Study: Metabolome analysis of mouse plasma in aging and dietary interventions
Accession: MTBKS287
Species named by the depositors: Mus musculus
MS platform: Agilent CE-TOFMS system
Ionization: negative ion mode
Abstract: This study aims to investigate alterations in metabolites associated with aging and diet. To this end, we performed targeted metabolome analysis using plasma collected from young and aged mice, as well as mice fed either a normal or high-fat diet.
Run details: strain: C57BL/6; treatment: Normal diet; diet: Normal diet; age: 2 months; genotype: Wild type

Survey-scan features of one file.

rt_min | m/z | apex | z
9.21 | 120.242 | 6.1e3 | -
9.21 | 94.990 | 3.4e3 | -
9.21 | 121.181 | 2.3e3 | -
9.21 | 118.564 | 1.7e3 | -
9.21 | 394.977 | 1.4e3 | -
9.22 | 58.766 | 4.3e3 | -
9.22 | 120.485 | 4.3e3 | -
9.24 | 58.789 | 4.2e3 | -
9.24 | 60.908 | 2.6e3 | -
9.24 | 61.911 | 1.4e3 | -
9.25 | 120.395 | 4.7e3 | -
9.25 | 121.341 | 2.1e3 | -
9.25 | 66.001 | 1.3e3 | -
9.26 | 60.202 | 6.4e3 | -
9.26 | 92.341 | 3.0e3 | -
9.26 | 61.167 | 2.4e3 | -
9.26 | 164.055 | 1.5e3 | -
9.27 | 60.581 | 3.7e3 | -
9.27 | 60.699 | 3.2e3 | -
9.27 | 124.035 | 2.3e3 | -
9.29 | 118.128 | 1.9e3 | -
9.29 | 61.559 | 1.7e3 | -
9.31 | 120.804 | 2.7e3 | -
9.31 | 118.983 | 1.7e3 | -
9.32 | 118.084 | 2.0e3 | -
9.33 | 61.618 | 1.6e3 | -
9.34 | 60.518 | 4.2e3 | -
9.34 | 106.024 | 2.2e3 | -
9.34 | 61.372 | 2.1e3 | -
9.34 | 682.030 | 1.4e3 | -
9.35 | 194.988 | 3.2e3 | -
9.35 | 121.310 | 2.2e3 | -
9.35 | 62.084 | 1.4e3 | -
9.36 | 60.184 | 6.7e3 | -
9.36 | 118.091 | 1.9e3 | -
9.37 | 118.920 | 1.6e3 | -
9.37 | 92.693 | 1.5e3 | -
9.39 | 77.996 | 4.2e3 | -
9.41 | 60.744 | 3.1e3 | -
9.42 | 60.350 | 5.0e3 | -
